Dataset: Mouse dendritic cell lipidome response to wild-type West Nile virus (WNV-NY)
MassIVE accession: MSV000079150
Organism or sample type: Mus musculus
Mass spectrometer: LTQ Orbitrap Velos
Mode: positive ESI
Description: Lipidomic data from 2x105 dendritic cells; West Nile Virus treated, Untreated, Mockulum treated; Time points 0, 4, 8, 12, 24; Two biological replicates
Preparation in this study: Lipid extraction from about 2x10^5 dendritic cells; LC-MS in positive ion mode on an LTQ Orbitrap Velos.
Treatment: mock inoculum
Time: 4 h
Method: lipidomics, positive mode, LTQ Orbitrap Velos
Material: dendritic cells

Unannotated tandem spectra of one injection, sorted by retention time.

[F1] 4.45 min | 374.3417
mz=255.245, abundance=19; mz=283.254, abundance=23; mz=311.271, abundance=80; mz=319.157, abundance=20; mz=329.244, abundance=100; mz=340.289, abundance=15; mz=342.134, abundance=15; mz=343.152, abundance=18; mz=356.266, abundance=40; mz=357.364, abundance=48

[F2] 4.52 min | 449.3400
mz=109.077, abundance=12; mz=134.151, abundance=6; mz=260.994, abundance=10; mz=265.101, abundance=6; mz=317.333, abundance=6; mz=337.027, abundance=21; mz=346.020, abundance=6; mz=393.089, abundance=100; mz=395.057, abundance=6; mz=422.751, abundance=6

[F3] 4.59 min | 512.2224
mz=364.168, abundance=14; mz=384.217, abundance=15; mz=421.729, abundance=15; mz=452.250, abundance=12; mz=467.399, abundance=26; mz=468.108, abundance=36; mz=477.213, abundance=25; mz=478.069, abundance=16; mz=493.894, abundance=51; mz=495.057, abundance=100

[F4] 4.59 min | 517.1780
mz=409.178, abundance=13; mz=410.184, abundance=1; mz=455.139, abundance=13; mz=456.145, abundance=1; mz=487.165, abundance=5; mz=517.177, abundance=100

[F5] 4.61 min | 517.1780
mz=265.214, abundance=2; mz=408.353, abundance=2; mz=409.138, abundance=20; mz=410.191, abundance=4; mz=455.156, abundance=17; mz=456.265, abundance=3; mz=487.229, abundance=17; mz=498.869, abundance=4; mz=500.197, abundance=4; mz=517.177, abundance=100

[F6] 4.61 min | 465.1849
mz=117.011, abundance=8; mz=213.054, abundance=28; mz=259.015, abundance=24; mz=331.133, abundance=95; mz=369.185, abundance=16; mz=377.094, abundance=40; mz=387.196, abundance=66; mz=409.119, abundance=15; mz=433.157, abundance=100; mz=465.182, abundance=29

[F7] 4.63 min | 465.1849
mz=213.033, abundance=3; mz=258.995, abundance=17; mz=331.037, abundance=3; mz=377.222, abundance=3; mz=387.305, abundance=73; mz=409.147, abundance=40; mz=433.150, abundance=100; mz=436.238, abundance=4; mz=447.190, abundance=4

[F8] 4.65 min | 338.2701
mz=238.246, abundance=8; mz=254.158, abundance=6; mz=275.149, abundance=10; mz=293.160, abundance=49; mz=295.694, abundance=5; mz=303.324, abundance=9; mz=320.204, abundance=44; mz=321.166, abundance=77; mz=329.073, abundance=15; mz=338.271, abundance=100

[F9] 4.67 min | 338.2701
mz=275.179, abundance=7; mz=292.182, abundance=5; mz=293.233, abundance=30; mz=303.195, abundance=4; mz=306.693, abundance=5; mz=308.210, abundance=12; mz=309.917, abundance=5; mz=320.290, abundance=31; mz=321.259, abundance=39; mz=338.269, abundance=100

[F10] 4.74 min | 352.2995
mz=101.112, abundance=3; mz=125.127, abundance=4; mz=196.119, abundance=3; mz=282.188, abundance=9; mz=289.215, abundance=5; mz=290.172, abundance=4; mz=294.188, abundance=100; mz=307.258, abundance=11; mz=334.132, abundance=23; mz=335.318, abundance=17

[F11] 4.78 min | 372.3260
mz=259.205, abundance=21; mz=260.223, abundance=39; mz=295.244, abundance=20; mz=309.324, abundance=20; mz=317.182, abundance=26; mz=327.109, abundance=100; mz=330.074, abundance=25; mz=354.225, abundance=67; mz=355.165, abundance=47; mz=356.190, abundance=90

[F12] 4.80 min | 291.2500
mz=151.055, abundance=10; mz=161.126, abundance=9; mz=203.184, abundance=11; mz=205.179, abundance=12; mz=221.226, abundance=9; mz=245.239, abundance=20; mz=263.216, abundance=10; mz=273.244, abundance=100; mz=274.200, abundance=38; mz=275.253, abundance=9

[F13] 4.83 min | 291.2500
mz=151.096, abundance=8; mz=155.111, abundance=7; mz=205.202, abundance=19; mz=221.177, abundance=8; mz=255.294, abundance=12; mz=256.214, abundance=12; mz=263.240, abundance=18; mz=273.249, abundance=100; mz=274.207, abundance=53; mz=275.310, abundance=8

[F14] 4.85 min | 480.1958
mz=369.273, abundance=2; mz=424.136, abundance=25; mz=425.104, abundance=5; mz=433.236, abundance=4; mz=451.193, abundance=47; mz=452.162, abundance=3; mz=462.282, abundance=6; mz=463.172, abundance=100; mz=464.194, abundance=6

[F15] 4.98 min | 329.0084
mz=98.985, abundance=100; mz=158.155, abundance=4; mz=174.994, abundance=15; mz=176.991, abundance=8; mz=268.266, abundance=4

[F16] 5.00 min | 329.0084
mz=174.973, abundance=10; mz=176.891, abundance=5; mz=250.965, abundance=50; mz=252.954, abundance=100; mz=268.314, abundance=2; mz=311.162, abundance=6

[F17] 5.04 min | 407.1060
mz=176.975, abundance=6; mz=321.004, abundance=5; mz=350.998, abundance=100; mz=377.101, abundance=12; mz=407.104, abundance=20

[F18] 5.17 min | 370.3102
mz=293.329, abundance=22; mz=307.233, abundance=38; mz=312.319, abundance=84; mz=314.169, abundance=29; mz=325.108, abundance=80; mz=328.173, abundance=21; mz=334.280, abundance=26; mz=352.310, abundance=100; mz=353.162, abundance=73; mz=361.701, abundance=21

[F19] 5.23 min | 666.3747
mz=215.145, abundance=7; mz=223.053, abundance=21; mz=271.208, abundance=13; mz=279.116, abundance=22; mz=335.180, abundance=9; mz=433.157, abundance=25; mz=453.126, abundance=23; mz=509.189, abundance=53; mz=565.253, abundance=8; mz=621.314, abundance=100

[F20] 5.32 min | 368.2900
mz=101.060, abundance=15; mz=125.885, abundance=11; mz=180.023, abundance=13; mz=198.114, abundance=100; mz=243.745, abundance=12; mz=250.242, abundance=13; mz=290.178, abundance=24; mz=327.086, abundance=14; mz=336.178, abundance=15; mz=350.197, abundance=48

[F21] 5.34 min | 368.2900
mz=198.107, abundance=31; mz=290.142, abundance=15; mz=292.229, abundance=24; mz=305.160, abundance=21; mz=310.233, abundance=13; mz=323.174, abundance=14; mz=327.076, abundance=33; mz=332.197, abundance=15; mz=350.245, abundance=85; mz=351.262, abundance=100

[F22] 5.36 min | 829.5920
mz=219.211, abundance=100; mz=686.656, abundance=7; mz=694.902, abundance=15; mz=705.374, abundance=7; mz=771.471, abundance=12; mz=793.351, abundance=8; mz=811.169, abundance=9; mz=812.672, abundance=12; mz=820.261, abundance=10; mz=820.915, abundance=10

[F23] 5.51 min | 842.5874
mz=780.468, abundance=22; mz=784.123, abundance=18; mz=798.333, abundance=26; mz=799.528, abundance=22; mz=807.834, abundance=47; mz=811.182, abundance=21; mz=815.258, abundance=18; mz=816.431, abundance=33; mz=825.321, abundance=79; mz=826.209, abundance=100

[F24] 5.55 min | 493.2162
mz=177.069, abundance=9; mz=181.027, abundance=8; mz=283.111, abundance=5; mz=313.122, abundance=12; mz=369.185, abundance=60; mz=387.194, abundance=5; mz=407.141, abundance=57; mz=437.151, abundance=8; mz=463.204, abundance=100; mz=493.215, abundance=55

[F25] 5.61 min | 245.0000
mz=147.000, abundance=45; mz=151.082, abundance=13; mz=161.145, abundance=11; mz=163.071, abundance=100; mz=187.167, abundance=19; mz=203.064, abundance=38; mz=213.069, abundance=12; mz=215.123, abundance=11; mz=217.128, abundance=15; mz=227.177, abundance=28

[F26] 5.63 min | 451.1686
mz=146.942, abundance=2; mz=198.973, abundance=12; mz=244.934, abundance=100; mz=387.145, abundance=9; mz=395.084, abundance=85; mz=396.050, abundance=2; mz=433.190, abundance=7

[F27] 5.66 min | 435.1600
mz=244.923, abundance=16; mz=279.119, abundance=18; mz=280.094, abundance=33; mz=281.077, abundance=19; mz=320.994, abundance=24; mz=322.026, abundance=33; mz=323.001, abundance=28; mz=377.103, abundance=23; mz=378.111, abundance=100; mz=379.091, abundance=97

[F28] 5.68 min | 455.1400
mz=249.038, abundance=24; mz=336.976, abundance=21; mz=375.236, abundance=41; mz=377.118, abundance=18; mz=409.352, abundance=19; mz=410.329, abundance=22; mz=423.163, abundance=32; mz=437.231, abundance=100; mz=438.381, abundance=51; mz=440.048, abundance=19

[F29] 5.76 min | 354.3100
mz=103.076, abundance=100; mz=107.049, abundance=5; mz=264.980, abundance=6; mz=285.011, abundance=38; mz=334.757, abundance=5; mz=334.768, abundance=5

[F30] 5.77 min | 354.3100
mz=103.047, abundance=100; mz=175.132, abundance=51; mz=267.103, abundance=22; mz=291.239, abundance=15; mz=297.158, abundance=10; mz=309.221, abundance=28; mz=311.254, abundance=13; mz=322.253, abundance=9; mz=336.257, abundance=51; mz=337.225, abundance=67

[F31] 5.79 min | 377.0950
mz=159.102, abundance=3; mz=215.158, abundance=4; mz=222.987, abundance=10; mz=244.986, abundance=3; mz=270.028, abundance=2; mz=279.152, abundance=30; mz=321.019, abundance=100; mz=321.938, abundance=4; mz=345.147, abundance=7; mz=359.315, abundance=7

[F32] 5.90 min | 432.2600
mz=147.136, abundance=2; mz=159.073, abundance=4; mz=215.103, abundance=9; mz=222.983, abundance=10; mz=244.940, abundance=16; mz=279.084, abundance=34; mz=321.003, abundance=36; mz=377.060, abundance=100; mz=387.178, abundance=82

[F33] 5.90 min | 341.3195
mz=182.030, abundance=33; mz=205.196, abundance=36; mz=223.208, abundance=41; mz=234.879, abundance=32; mz=250.737, abundance=33; mz=251.202, abundance=39; mz=269.215, abundance=45; mz=296.259, abundance=34; mz=310.145, abundance=77; mz=324.990, abundance=100

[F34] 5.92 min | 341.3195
mz=251.200, abundance=13; mz=269.212, abundance=28; mz=278.334, abundance=63; mz=281.182, abundance=14; mz=293.195, abundance=11; mz=295.270, abundance=17; mz=309.159, abundance=29; mz=323.205, abundance=100; mz=324.330, abundance=13; mz=325.153, abundance=10

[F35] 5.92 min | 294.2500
mz=231.213, abundance=4; mz=241.197, abundance=3; mz=249.223, abundance=17; mz=259.208, abundance=10; mz=277.218, abundance=100

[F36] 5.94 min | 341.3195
mz=235.151, abundance=10; mz=251.230, abundance=13; mz=269.276, abundance=55; mz=278.290, abundance=72; mz=295.222, abundance=9; mz=296.201, abundance=16; mz=305.224, abundance=12; mz=309.162, abundance=35; mz=323.317, abundance=100; mz=324.324, abundance=19

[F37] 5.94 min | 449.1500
mz=260.995, abundance=9; mz=337.026, abundance=30; mz=393.090, abundance=100; mz=449.152, abundance=36

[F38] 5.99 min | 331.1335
mz=83.072, abundance=9; mz=101.070, abundance=4; mz=175.019, abundance=63; mz=181.018, abundance=6; mz=227.045, abundance=10; mz=231.087, abundance=40; mz=275.067, abundance=100; mz=331.133, abundance=5

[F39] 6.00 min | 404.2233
mz=167.063, abundance=14; mz=237.200, abundance=11; mz=259.028, abundance=11; mz=341.376, abundance=28; mz=348.302, abundance=15; mz=359.417, abundance=21; mz=373.205, abundance=15; mz=386.306, abundance=100; mz=387.262, abundance=62; mz=390.170, abundance=14

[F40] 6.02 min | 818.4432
mz=297.316, abundance=70; mz=432.515, abundance=100; mz=689.543, abundance=39; mz=715.349, abundance=45; mz=731.479, abundance=50; mz=775.264, abundance=77; mz=793.367, abundance=55; mz=797.602, abundance=42; mz=800.428, abundance=39; mz=801.356, abundance=75

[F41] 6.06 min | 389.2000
mz=165.969, abundance=2; mz=175.017, abundance=2; mz=231.079, abundance=2; mz=276.073, abundance=2; mz=277.074, abundance=4; mz=332.137, abundance=32; mz=333.139, abundance=100; mz=389.202, abundance=37

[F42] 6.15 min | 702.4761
mz=280.252, abundance=12; mz=298.343, abundance=43; mz=316.272, abundance=100; mz=331.178, abundance=8; mz=387.312, abundance=31; mz=473.729, abundance=8; mz=618.807, abundance=12; mz=685.664, abundance=13; mz=692.908, abundance=16; mz=694.239, abundance=16

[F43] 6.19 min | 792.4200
mz=117.092, abundance=10; mz=175.134, abundance=4; mz=275.055, abundance=3; mz=331.126, abundance=3; mz=338.268, abundance=3; mz=405.189, abundance=2; mz=406.169, abundance=20; mz=406.676, abundance=4; mz=599.263, abundance=100; mz=599.766, abundance=46

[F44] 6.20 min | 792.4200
mz=291.051, abundance=2; mz=338.249, abundance=2; mz=405.263, abundance=3; mz=406.347, abundance=4; mz=599.222, abundance=100; mz=599.849, abundance=46; mz=601.208, abundance=3; mz=756.348, abundance=5; mz=774.920, abundance=3; mz=775.566, abundance=12

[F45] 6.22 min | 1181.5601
mz=749.549, abundance=8; mz=794.746, abundance=34; mz=795.368, abundance=100; mz=795.968, abundance=10; mz=915.114, abundance=11; mz=1073.321, abundance=8; mz=1097.546, abundance=18; mz=1101.278, abundance=5; mz=1161.555, abundance=11

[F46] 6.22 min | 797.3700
mz=409.178, abundance=74; mz=410.182, abundance=100; mz=411.184, abundance=73

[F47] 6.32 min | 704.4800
mz=299.200, abundance=13; mz=318.241, abundance=52; mz=328.227, abundance=13; mz=371.235, abundance=19; mz=389.199, abundance=20; mz=610.185, abundance=15; mz=648.229, abundance=14; mz=682.123, abundance=26; mz=686.637, abundance=28; mz=687.456, abundance=100

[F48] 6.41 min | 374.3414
mz=255.166, abundance=40; mz=279.130, abundance=22; mz=311.108, abundance=39; mz=314.134, abundance=27; mz=318.186, abundance=32; mz=325.183, abundance=24; mz=329.147, abundance=67; mz=342.358, abundance=18; mz=356.201, abundance=100; mz=357.234, abundance=72

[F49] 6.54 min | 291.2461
mz=151.111, abundance=16; mz=193.140, abundance=28; mz=235.098, abundance=26; mz=241.156, abundance=9; mz=245.264, abundance=15; mz=255.181, abundance=18; mz=259.118, abundance=14; mz=263.247, abundance=16; mz=273.146, abundance=100; mz=274.152, abundance=71

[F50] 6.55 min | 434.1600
mz=216.080, abundance=3; mz=244.937, abundance=5; mz=279.173, abundance=5; mz=280.192, abundance=11; mz=321.011, abundance=12; mz=321.998, abundance=7; mz=377.029, abundance=21; mz=378.049, abundance=25; mz=388.137, abundance=18; mz=389.170, abundance=100

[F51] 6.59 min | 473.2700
mz=403.382, abundance=34; mz=409.243, abundance=18; mz=418.251, abundance=18; mz=426.348, abundance=20; mz=427.326, abundance=19; mz=441.246, abundance=24; mz=455.378, abundance=100; mz=456.391, abundance=61; mz=464.277, abundance=29; mz=465.018, abundance=18

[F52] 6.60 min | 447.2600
mz=95.026, abundance=3; mz=147.118, abundance=2; mz=161.074, abundance=3; mz=165.032, abundance=32; mz=241.064, abundance=11; mz=297.127, abundance=18; mz=335.083, abundance=3; mz=353.190, abundance=100; mz=391.146, abundance=45

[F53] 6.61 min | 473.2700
mz=383.437, abundance=18; mz=409.366, abundance=20; mz=427.384, abundance=29; mz=429.402, abundance=26; mz=431.490, abundance=19; mz=437.152, abundance=22; mz=443.141, abundance=23; mz=455.357, abundance=100; mz=456.345, abundance=22; mz=464.437, abundance=46

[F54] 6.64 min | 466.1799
mz=391.204, abundance=4; mz=394.369, abundance=4; mz=395.416, abundance=5; mz=403.331, abundance=5; mz=406.374, abundance=7; mz=421.282, abundance=10; mz=434.292, abundance=8; mz=437.347, abundance=4; mz=448.396, abundance=15; mz=449.176, abundance=100

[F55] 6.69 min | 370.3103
mz=294.221, abundance=37; mz=307.246, abundance=32; mz=312.221, abundance=40; mz=324.651, abundance=22; mz=325.306, abundance=72; mz=328.136, abundance=33; mz=329.063, abundance=100; mz=352.146, abundance=71; mz=353.146, abundance=62; mz=362.294, abundance=20

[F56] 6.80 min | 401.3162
mz=300.150, abundance=27; mz=301.143, abundance=100; mz=324.202, abundance=36; mz=338.230, abundance=29; mz=345.187, abundance=28; mz=356.279, abundance=24; mz=369.180, abundance=29; mz=383.204, abundance=89; mz=384.111, abundance=19; mz=392.714, abundance=24

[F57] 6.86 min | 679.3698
mz=280.279, abundance=13; mz=493.327, abundance=15; mz=531.171, abundance=23; mz=615.349, abundance=16; mz=633.453, abundance=15; mz=635.326, abundance=27; mz=653.033, abundance=21; mz=661.308, abundance=100; mz=662.504, abundance=63; mz=671.438, abundance=20

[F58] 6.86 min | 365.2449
mz=179.129, abundance=4; mz=220.132, abundance=14; mz=234.148, abundance=18; mz=264.159, abundance=5; mz=318.242, abundance=100; mz=334.238, abundance=26

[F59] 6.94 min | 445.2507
mz=337.247, abundance=8; mz=341.216, abundance=6; mz=399.248, abundance=8; mz=400.394, abundance=19; mz=413.348, abundance=8; mz=417.290, abundance=12; mz=426.894, abundance=11; mz=428.055, abundance=16; mz=429.112, abundance=100; mz=436.913, abundance=8

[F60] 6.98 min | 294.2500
mz=151.113, abundance=2; mz=179.144, abundance=6; mz=231.212, abundance=3; mz=241.197, abundance=4; mz=249.223, abundance=7; mz=259.208, abundance=17; mz=277.218, abundance=100

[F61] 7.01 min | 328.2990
mz=98.925, abundance=9; mz=98.985, abundance=100; mz=110.892, abundance=8; mz=152.065, abundance=7; mz=182.883, abundance=9; mz=195.035, abundance=11; mz=228.934, abundance=8; mz=232.832, abundance=8; mz=244.842, abundance=13; mz=252.782, abundance=9

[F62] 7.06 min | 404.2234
mz=299.271, abundance=15; mz=311.383, abundance=15; mz=327.114, abundance=37; mz=347.100, abundance=19; mz=358.175, abundance=17; mz=359.238, abundance=100; mz=369.273, abundance=16; mz=372.310, abundance=60; mz=386.125, abundance=55; mz=387.254, abundance=97

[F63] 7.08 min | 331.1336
mz=83.032, abundance=10; mz=101.087, abundance=5; mz=174.963, abundance=69; mz=180.999, abundance=7; mz=227.059, abundance=7; mz=231.042, abundance=40; mz=252.966, abundance=9; mz=254.952, abundance=5; mz=275.037, abundance=100; mz=313.137, abundance=8

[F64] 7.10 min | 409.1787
mz=101.083, abundance=2; mz=313.273, abundance=3; mz=331.108, abundance=67; mz=331.927, abundance=3; mz=363.208, abundance=2; mz=377.096, abundance=100; mz=391.209, abundance=17; mz=392.277, abundance=5

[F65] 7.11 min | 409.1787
mz=331.153, abundance=63; mz=331.978, abundance=2; mz=337.140, abundance=2; mz=353.139, abundance=5; mz=365.029, abundance=3; mz=373.220, abundance=2; mz=377.025, abundance=100; mz=391.247, abundance=22; mz=392.263, abundance=5; mz=399.840, abundance=2

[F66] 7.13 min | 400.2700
mz=199.042, abundance=10; mz=200.017, abundance=11; mz=299.118, abundance=46; mz=300.191, abundance=100; mz=323.190, abundance=51; mz=337.280, abundance=13; mz=355.212, abundance=17; mz=368.289, abundance=38; mz=382.200, abundance=24; mz=383.226, abundance=17

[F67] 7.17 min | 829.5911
mz=203.088, abundance=8; mz=219.223, abundance=100; mz=689.038, abundance=9; mz=702.149, abundance=10; mz=718.213, abundance=8; mz=728.268, abundance=9; mz=747.308, abundance=13; mz=790.839, abundance=11; mz=804.364, abundance=9; mz=812.252, abundance=23

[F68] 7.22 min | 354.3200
mz=103.099, abundance=100; mz=175.170, abundance=55; mz=267.064, abundance=35; mz=298.235, abundance=49; mz=299.140, abundance=19; mz=309.341, abundance=25; mz=313.212, abundance=12; mz=322.223, abundance=51; mz=336.300, abundance=65; mz=337.242, abundance=82

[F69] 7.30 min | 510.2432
mz=331.133, abundance=38; mz=369.185, abundance=9; mz=377.094, abundance=18; mz=387.196, abundance=76; mz=409.121, abundance=21; mz=433.158, abundance=100; mz=447.173, abundance=2; mz=465.184, abundance=96

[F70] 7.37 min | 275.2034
mz=173.201, abundance=16; mz=174.992, abundance=38; mz=191.100, abundance=12; mz=215.212, abundance=9; mz=219.107, abundance=14; mz=229.192, abundance=29; mz=239.267, abundance=30; mz=247.162, abundance=77; mz=257.168, abundance=100; mz=258.195, abundance=28

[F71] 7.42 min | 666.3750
mz=223.053, abundance=3; mz=271.207, abundance=7; mz=279.116, abundance=9; mz=335.180, abundance=11; mz=433.159, abundance=3; mz=453.126, abundance=7; mz=509.189, abundance=39; mz=565.252, abundance=17; mz=621.315, abundance=100

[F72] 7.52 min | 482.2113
mz=180.048, abundance=10; mz=419.271, abundance=12; mz=422.084, abundance=13; mz=426.210, abundance=66; mz=437.398, abundance=19; mz=438.139, abundance=12; mz=453.232, abundance=13; mz=464.213, abundance=36; mz=465.282, abundance=100; mz=473.194, abundance=19

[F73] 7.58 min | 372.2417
mz=272.996, abundance=13; mz=309.168, abundance=32; mz=322.379, abundance=10; mz=323.142, abundance=26; mz=327.141, abundance=100; mz=330.040, abundance=24; mz=337.210, abundance=16; mz=354.332, abundance=37; mz=355.203, abundance=91; mz=356.043, abundance=41

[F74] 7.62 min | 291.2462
mz=151.068, abundance=20; mz=163.048, abundance=15; mz=179.043, abundance=23; mz=205.114, abundance=17; mz=217.149, abundance=16; mz=221.178, abundance=18; mz=231.269, abundance=14; mz=245.205, abundance=28; mz=273.173, abundance=100; mz=274.198, abundance=73

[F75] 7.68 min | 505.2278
mz=396.880, abundance=11; mz=415.357, abundance=14; mz=417.132, abundance=14; mz=442.209, abundance=18; mz=445.258, abundance=14; mz=459.205, abundance=14; mz=473.342, abundance=12; mz=487.269, abundance=65; mz=488.312, abundance=100; mz=496.872, abundance=47

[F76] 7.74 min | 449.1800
mz=337.052, abundance=3; mz=361.121, abundance=3; mz=389.115, abundance=8; mz=392.113, abundance=28; mz=393.116, abundance=100; mz=417.112, abundance=7

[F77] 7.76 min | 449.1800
mz=391.124, abundance=13; mz=392.104, abundance=71; mz=393.086, abundance=100

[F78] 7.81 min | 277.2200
mz=133.073, abundance=17; mz=165.098, abundance=27; mz=179.028, abundance=26; mz=221.179, abundance=20; mz=231.181, abundance=100; mz=241.181, abundance=17; mz=245.103, abundance=30; mz=249.291, abundance=17; mz=259.164, abundance=80; mz=260.187, abundance=62

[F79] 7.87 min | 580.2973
mz=128.108, abundance=34; mz=129.111, abundance=18; mz=387.197, abundance=6; mz=395.104, abundance=10; mz=433.158, abundance=5; mz=451.168, abundance=100; mz=480.195, abundance=95; mz=493.213, abundance=4; mz=522.242, abundance=30; mz=562.329, abundance=13

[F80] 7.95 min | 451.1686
mz=199.064, abundance=3; mz=244.936, abundance=20; mz=369.218, abundance=3; mz=377.280, abundance=3; mz=387.255, abundance=53; mz=395.026, abundance=100; mz=396.054, abundance=3; mz=397.488, abundance=4; mz=433.126, abundance=52; mz=434.241, abundance=5

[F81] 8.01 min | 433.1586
mz=215.110, abundance=10; mz=223.013, abundance=11; mz=244.968, abundance=12; mz=279.064, abundance=33; mz=321.007, abundance=42; mz=335.129, abundance=7; mz=377.109, abundance=100; mz=387.214, abundance=16; mz=388.192, abundance=51; mz=415.271, abundance=4

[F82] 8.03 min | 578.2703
mz=128.039, abundance=17; mz=331.191, abundance=2; mz=369.099, abundance=15; mz=387.256, abundance=9; mz=451.199, abundance=3; mz=520.231, abundance=28; mz=522.172, abundance=94; mz=560.239, abundance=100; mz=561.285, abundance=10; mz=578.276, abundance=49

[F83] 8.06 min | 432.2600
mz=98.985, abundance=4; mz=331.133, abundance=65; mz=377.093, abundance=4; mz=387.196, abundance=100

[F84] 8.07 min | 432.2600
mz=215.156, abundance=4; mz=223.029, abundance=3; mz=244.976, abundance=5; mz=279.075, abundance=10; mz=321.001, abundance=17; mz=323.003, abundance=3; mz=377.123, abundance=30; mz=387.221, abundance=100; mz=414.110, abundance=2; mz=415.266, abundance=4

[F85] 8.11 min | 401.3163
mz=270.958, abundance=15; mz=300.255, abundance=40; mz=301.114, abundance=26; mz=329.002, abundance=19; mz=345.254, abundance=18; mz=356.270, abundance=27; mz=369.188, abundance=23; mz=383.229, abundance=100; mz=384.125, abundance=28; mz=392.469, abundance=21

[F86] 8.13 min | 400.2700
mz=107.872, abundance=14; mz=199.074, abundance=81; mz=200.078, abundance=26; mz=213.057, abundance=82; mz=214.059, abundance=100; mz=214.182, abundance=65; mz=299.161, abundance=14; mz=300.166, abundance=16; mz=339.304, abundance=36; mz=400.271, abundance=24

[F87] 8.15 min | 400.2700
mz=199.139, abundance=12; mz=299.257, abundance=52; mz=300.140, abundance=100; mz=323.191, abundance=53; mz=337.244, abundance=14; mz=355.324, abundance=25; mz=364.262, abundance=11; mz=368.222, abundance=36; mz=382.129, abundance=21; mz=383.330, abundance=28

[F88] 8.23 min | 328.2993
mz=98.985, abundance=100; mz=120.898, abundance=22; mz=138.907, abundance=18; mz=280.080, abundance=21; mz=295.290, abundance=22; mz=304.255, abundance=20

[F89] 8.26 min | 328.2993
mz=175.008, abundance=24; mz=250.905, abundance=70; mz=252.034, abundance=28; mz=252.951, abundance=100; mz=257.314, abundance=8; mz=268.227, abundance=9; mz=283.204, abundance=24; mz=296.239, abundance=10; mz=310.248, abundance=31; mz=311.209, abundance=23

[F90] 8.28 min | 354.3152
mz=103.048, abundance=99; mz=175.206, abundance=45; mz=267.058, abundance=13; mz=291.263, abundance=10; mz=309.187, abundance=50; mz=319.194, abundance=10; mz=322.308, abundance=12; mz=325.275, abundance=8; mz=336.149, abundance=24; mz=337.249, abundance=100

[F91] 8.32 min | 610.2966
mz=146.142, abundance=71; mz=221.097, abundance=5; mz=281.002, abundance=6; mz=355.062, abundance=100; mz=356.113, abundance=8; mz=417.233, abundance=5; mz=465.101, abundance=13; mz=565.354, abundance=5; mz=592.336, abundance=35; mz=593.293, abundance=8

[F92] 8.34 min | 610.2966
mz=146.091, abundance=70; mz=281.084, abundance=6; mz=355.057, abundance=100; mz=356.105, abundance=6; mz=371.169, abundance=9; mz=417.160, abundance=9; mz=465.245, abundance=21; mz=565.325, abundance=5; mz=592.414, abundance=29; mz=593.427, abundance=9

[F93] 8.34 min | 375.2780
mz=132.976, abundance=9; mz=155.117, abundance=9; mz=180.932, abundance=9; mz=252.941, abundance=9; mz=263.049, abundance=32; mz=265.943, abundance=9; mz=319.111, abundance=70; mz=343.108, abundance=16; mz=357.126, abundance=100; mz=358.132, abundance=51

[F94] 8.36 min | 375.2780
mz=135.054, abundance=9; mz=170.112, abundance=27; mz=311.282, abundance=7; mz=312.257, abundance=10; mz=315.202, abundance=11; mz=319.167, abundance=57; mz=331.378, abundance=8; mz=343.094, abundance=15; mz=357.177, abundance=100; mz=358.107, abundance=21

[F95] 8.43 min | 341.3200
mz=197.168, abundance=4; mz=253.148, abundance=5; mz=267.186, abundance=8; mz=269.180, abundance=100; mz=278.296, abundance=6; mz=285.151, abundance=10; mz=287.197, abundance=7; mz=295.198, abundance=3; mz=305.187, abundance=3; mz=323.250, abundance=64

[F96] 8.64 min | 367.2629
mz=175.040, abundance=7; mz=295.256, abundance=8; mz=307.225, abundance=100; mz=308.914, abundance=27; mz=311.217, abundance=6; mz=322.254, abundance=9; mz=335.264, abundance=15; mz=340.082, abundance=7; mz=349.199, abundance=27; mz=350.210, abundance=8

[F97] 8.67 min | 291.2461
mz=115.071, abundance=15; mz=175.159, abundance=12; mz=203.152, abundance=23; mz=231.272, abundance=9; mz=235.114, abundance=13; mz=259.205, abundance=46; mz=263.267, abundance=10; mz=273.193, abundance=47; mz=274.333, abundance=17; mz=291.243, abundance=100

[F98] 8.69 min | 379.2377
mz=163.097, abundance=42; mz=219.154, abundance=88; mz=306.129, abundance=79; mz=343.394, abundance=13; mz=344.233, abundance=71; mz=347.236, abundance=37; mz=348.157, abundance=13; mz=351.249, abundance=22; mz=361.344, abundance=100; mz=362.237, abundance=96

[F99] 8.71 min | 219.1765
mz=125.068, abundance=4; mz=131.101, abundance=10; mz=135.056, abundance=18; mz=141.063, abundance=100; mz=159.121, abundance=15; mz=173.157, abundance=4; mz=177.128, abundance=15; mz=201.068, abundance=61; mz=201.981, abundance=3; mz=203.929, abundance=7

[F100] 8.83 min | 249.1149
mz=147.060, abundance=6; mz=161.127, abundance=8; mz=189.212, abundance=5; mz=191.178, abundance=4; mz=193.081, abundance=24; mz=203.211, abundance=6; mz=207.200, abundance=6; mz=217.084, abundance=100; mz=221.165, abundance=21; mz=231.232, abundance=51
